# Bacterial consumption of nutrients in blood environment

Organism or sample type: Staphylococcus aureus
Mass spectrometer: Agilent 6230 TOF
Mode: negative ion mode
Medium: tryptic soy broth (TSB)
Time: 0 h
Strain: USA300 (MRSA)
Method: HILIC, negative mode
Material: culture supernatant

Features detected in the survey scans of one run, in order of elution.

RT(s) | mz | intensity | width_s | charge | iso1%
102 | 345.043 | 4.9e4 | 7 | - | -
102 | 558.974 | 3.7e4 | 7 | - | -
102 | 495.141 | 3.6e4 | 4 | 1 | 35
102 | 224.026 | 2.8e4 | 7 | - | -
102 | 381.060 | 2.3e4 | 6 | - | -
102 | 380.042 | 2.2e4 | 8 | - | -
102 | 1056.939 | 1.5e4 | 8 | - | -
102 | 394.056 | 1.5e4 | 5 | - | -
102 | 569.168 | 1.4e4 | 5 | - | -
102 | 692.950 | 1.3e4 | 7 | - | -
102 | 260.986 | 1.2e4 | 5 | - | -
102 | 569.245 | 1.1e4 | 5 | - | -
102 | 245.017 | 8.9e3 | 4 | - | -
102 | 837.395 | 8.7e3 | 4 | - | -
103 | 1055.883 | 5.1e4 | 15 | - | -
103 | 475.014 | 2.6e4 | 9 | - | -
103 | 719.082 | 2.3e4 | 6 | - | -
103 | 460.998 | 2.3e4 | 9 | - | -
103 | 377.039 | 2.0e4 | 8 | - | -
103 | 703.228 | 1.7e4 | 7 | - | -
103 | 496.070 | 1.6e4 | 5 | - | -
103 | 717.240 | 1.5e4 | 5 | - | -
103 | 839.040 | 1.3e4 | 5 | - | -
103 | 705.064 | 1.3e4 | 5 | - | -
103 | 435.113 | 1.2e4 | 6 | - | -
103 | 733.099 | 1.2e4 | 4 | - | -
103 | 678.934 | 1.1e4 | 6 | - | -
103 | 581.163 | 9.9e3 | 6 | - | -
103 | 594.977 | 9.2e3 | 5 | - | -
104 | 479.196 | 3.1e4 | 7 | - | -
104 | 154.927 | 2.5e4 | 12 | - | -
104 | 621.108 | 2.0e4 | 6 | - | -
104 | 537.140 | 1.8e4 | 7 | - | -
104 | 597.285 | 1.7e4 | 7 | - | -
104 | 409.115 | 1.6e4 | 5 | - | -
104 | 278.039 | 1.6e4 | 6 | - | -
104 | 959.981 | 1.3e4 | 20 | - | -
104 | 635.122 | 1.2e4 | 4 | - | -
104 | 607.091 | 1.0e4 | 4 | - | -
104 | 580.958 | 8.5e3 | 5 | - | -
104 | 189.002 | 7.0e3 | 5 | - | -
105 | 423.127 | 4.2e4 | 6 | 1 | 28
105 | 153.867 | 3.5e4 | 14 | - | -
105 | 315.037 | 3.2e4 | 8 | - | -
105 | 465.175 | 3.0e4 | 6 | - | -
105 | 209.807 | 2.4e4 | 12 | - | -
105 | 317.052 | 2.3e4 | 8 | - | -
105 | 151.024 | 2.1e4 | 7 | - | -
105 | 207.810 | 2.0e4 | 11 | - | -
105 | 316.034 | 2.0e4 | 15 | - | -
105 | 363.021 | 1.8e4 | 7 | - | -
105 | 503.167 | 1.8e4 | 7 | - | -
105 | 193.068 | 1.7e4 | 8 | - | -
105 | 234.030 | 1.3e4 | 5 | - | -
105 | 211.804 | 1.3e4 | 11 | - | -
105 | 630.193 | 1.3e4 | 5 | - | -
105 | 417.008 | 1.2e4 | 7 | - | -
105 | 577.132 | 9.3e3 | 4 | - | -
105 | 249.963 | 7.4e3 | 7 | - | -
106 | 437.141 | 5.0e4 | 5 | - | -
106 | 478.208 | 4.0e4 | 8 | - | -
106 | 556.228 | 3.6e4 | 5 | - | -
106 | 431.176 | 3.0e4 | 5 | - | -
106 | 301.022 | 2.7e4 | 9 | - | -
106 | 155.864 | 2.4e4 | 14 | - | -
106 | 549.185 | 2.3e4 | 5 | - | -
106 | 342.161 | 2.2e4 | 7 | - | -
106 | 715.278 | 2.1e4 | 9 | - | -
106 | 336.051 | 2.1e4 | 8 | - | -
106 | 433.183 | 2.0e4 | 8 | 1 | 38
106 | 175.837 | 1.9e4 | 8 | - | -
106 | 287.002 | 1.7e4 | 19 | - | -
106 | 462.164 | 1.0e4 | 4 | - | -
106 | 156.924 | 9.1e3 | 10 | - | -
107 | 298.138 | 2.8e4 | 7 | - | -
107 | 255.056 | 2.8e4 | 4 | - | -
107 | 484.206 | 2.7e4 | 5 | - | -
107 | 351.105 | 2.5e4 | 5 | - | -
107 | 427.184 | 2.3e4 | 5 | - | -
107 | 419.167 | 2.0e4 | 6 | - | -
107 | 627.295 | 1.8e4 | 4 | - | -
107 | 162.838 | 1.7e4 | 8 | - | -
107 | 601.254 | 9.3e3 | 17 | - | -
107 | 193.814 | 8.1e3 | 5 | - | -
108 | 602.209 | 5.7e4 | 4 | - | -
108 | 185.021 | 5.1e4 | 16 | - | -
108 | 217.078 | 5.0e4 | 6 | - | -
108 | 508.214 | 4.4e4 | 6 | - | -
108 | 322.098 | 4.1e4 | 5 | - | -
108 | 1053.871 | 2.8e4 | 15 | 1 | 22
108 | 290.086 | 2.4e4 | 7 | - | -
108 | 201.801 | 2.0e4 | 6 | - | -
108 | 202.092 | 1.9e4 | 4 | - | -
108 | 160.841 | 1.8e4 | 9 | - | -
108 | 796.312 | 1.7e4 | 8 | - | -
108 | 462.026 | 1.6e4 | 5 | - | -
108 | 363.112 | 1.4e4 | 6 | - | -
108 | 96.921 | 1.4e4 | 5 | - | -
108 | 251.049 | 1.2e4 | 5 | - | -
108 | 84.976 | 1.1e4 | 16 | - | -
108 | 164.835 | 7.1e3 | 4 | - | -
109 | 374.145 | 2.6e4 | 5 | - | -
109 | 232.765 | 1.5e4 | 6 | - | -
110 | 424.138 | 5.3e4 | 4 | - | -
110 | 486.086 | 5.0e4 | 3 | - | -
110 | 935.339 | 4.8e4 | 4 | 1 | 54
110 | 844.240 | 3.6e4 | 4 | - | -
110 | 953.349 | 2.5e4 | 4 | - | -
110 | 231.931 | 1.8e4 | 3 | - | -
110 | 98.972 | 1.6e4 | 85 | - | -
111 | 620.930 | 4.6e4 | 3 | - | -
111 | 686.174 | 4.2e4 | 5 | - | -
111 | 759.224 | 2.8e4 | 4 | 1 | 38
111 | 856.226 | 2.8e4 | 4 | 1 | 38
111 | 1022.371 | 1.1e4 | 12 | - | -
112 | 386.034 | 3.4e4 | 11 | - | -
112 | 480.078 | 2.1e4 | 5 | - | -
112 | 436.148 | 1.5e4 | 10 | - | -
112 | 166.966 | 1.4e4 | 12 | - | -
112 | 613.144 | 1.4e4 | 7 | - | -
112 | 210.032 | 1.3e4 | 10 | - | -
112 | 476.107 | 1.3e4 | 4 | - | -
112 | 116.926 | 1.0e4 | 11 | - | -
112 | 601.170 | 9.3e3 | 9 | - | -
112 | 534.128 | 8.7e3 | 7 | - | -
112 | 1112.222 | 8.4e3 | 5 | - | -
112 | 130.930 | 7.6e3 | 10 | - | -
112 | 266.971 | 6.9e3 | 12 | - | -
112 | 738.221 | 6.5e3 | 5 | - | -
112 | 141.923 | 6.4e3 | 12 | - | -
113 | 360.033 | 4.2e4 | 8 | - | -
113 | 992.266 | 3.9e4 | 7 | 1 | 46
113 | 698.227 | 3.8e4 | 6 | 1 | 38
113 | 1090.243 | 2.5e4 | 7 | 1 | 40
113 | 541.155 | 2.3e4 | 12 | - | -
113 | 568.164 | 2.2e4 | 11 | - | -
113 | 1065.925 | 2.2e4 | 10 | 1 | 38
113 | 487.124 | 2.1e4 | 6 | - | -
113 | 511.162 | 2.0e4 | 6 | - | -
113 | 585.106 | 1.9e4 | 5 | - | -
113 | 308.010 | 1.9e4 | 12 | - | -
113 | 383.098 | 1.7e4 | 8 | - | -
113 | 670.172 | 1.6e4 | 7 | - | -
113 | 566.215 | 1.5e4 | 5 | - | -
113 | 658.173 | 1.3e4 | 8 | - | -
113 | 664.253 | 1.3e4 | 4 | - | -
113 | 1057.901 | 1.1e4 | 7 | - | -
113 | 796.208 | 1.1e4 | 5 | - | -
113 | 666.150 | 9.2e3 | 6 | - | -
113 | 136.974 | 7.6e3 | 10 | - | -
113 | 622.084 | 7.4e3 | 5 | - | -
113 | 1018.975 | 6.7e3 | 33 | - | -
114 | 325.045 | 5.4e4 | 7 | 1 | 16
114 | 442.095 | 3.0e4 | 6 | - | -
114 | 733.236 | 2.2e4 | 8 | 1 | 41
114 | 133.923 | 1.7e4 | 10 | - | -
114 | 444.089 | 1.6e4 | 7 | - | -
114 | 407.133 | 1.4e4 | 6 | - | -
114 | 423.027 | 1.3e4 | 6 | - | -
114 | 154.972 | 1.0e4 | 24 | - | -
114 | 491.231 | 9.0e3 | 9 | - | -
114 | 460.101 | 8.3e3 | 7 | - | -
114 | 596.211 | 8.1e3 | 11 | - | -
115 | 136.862 | 3.3e4 | 7 | - | -
115 | 114.933 | 3.1e4 | 15 | - | -
115 | 115.919 | 2.7e4 | 11 | - | -
115 | 501.138 | 2.3e4 | 8 | - | -
115 | 544.994 | 2.2e4 | 10 | - | -
115 | 142.928 | 2.1e4 | 11 | - | -
115 | 642.971 | 1.9e4 | 10 | - | -
115 | 212.910 | 1.8e4 | 17 | - | -
115 | 271.992 | 1.5e4 | 12 | - | -
115 | 437.174 | 1.3e4 | 13 | - | -
115 | 185.055 | 1.1e4 | 7 | - | -
115 | 505.244 | 9.7e3 | 8 | - | -
115 | 447.022 | 8.5e3 | 9 | - | -
115 | 782.350 | 7.7e3 | 5 | - | -
115 | 240.996 | 7.0e3 | 10 | - | -
115 | 620.172 | 6.7e3 | 9 | - | -
115 | 414.087 | 6.7e3 | 5 | - | -
115 | 612.193 | 6.3e3 | 13 | - | -
116 | 343.028 | 4.4e4 | 7 | 1 | 16
116 | 388.063 | 4.3e4 | 14 | - | -
116 | 409.144 | 4.2e4 | 16 | 1 | 25
116 | 238.987 | 3.5e4 | 17 | - | -
116 | 187.000 | 3.0e4 | 30 | - | -
116 | 455.086 | 2.2e4 | 12 | - | -
116 | 308.999 | 2.2e4 | 10 | - | -
116 | 459.170 | 2.0e4 | 6 | - | -
116 | 413.100 | 1.6e4 | 6 | - | -
116 | 573.152 | 1.2e4 | 8 | - | -
116 | 197.894 | 1.1e4 | 12 | - | -
116 | 193.025 | 8.8e3 | 13 | - | -
116 | 723.276 | 8.3e3 | 9 | - | -
116 | 113.934 | 7.9e3 | 13 | - | -
116 | 626.215 | 7.4e3 | 9 | - | -
117 | 283.032 | 4.5e4 | 9 | - | -
117 | 523.013 | 3.7e4 | 10 | - | -
117 | 510.087 | 3.7e4 | 9 | - | -
117 | 381.011 | 3.5e4 | 8 | - | -
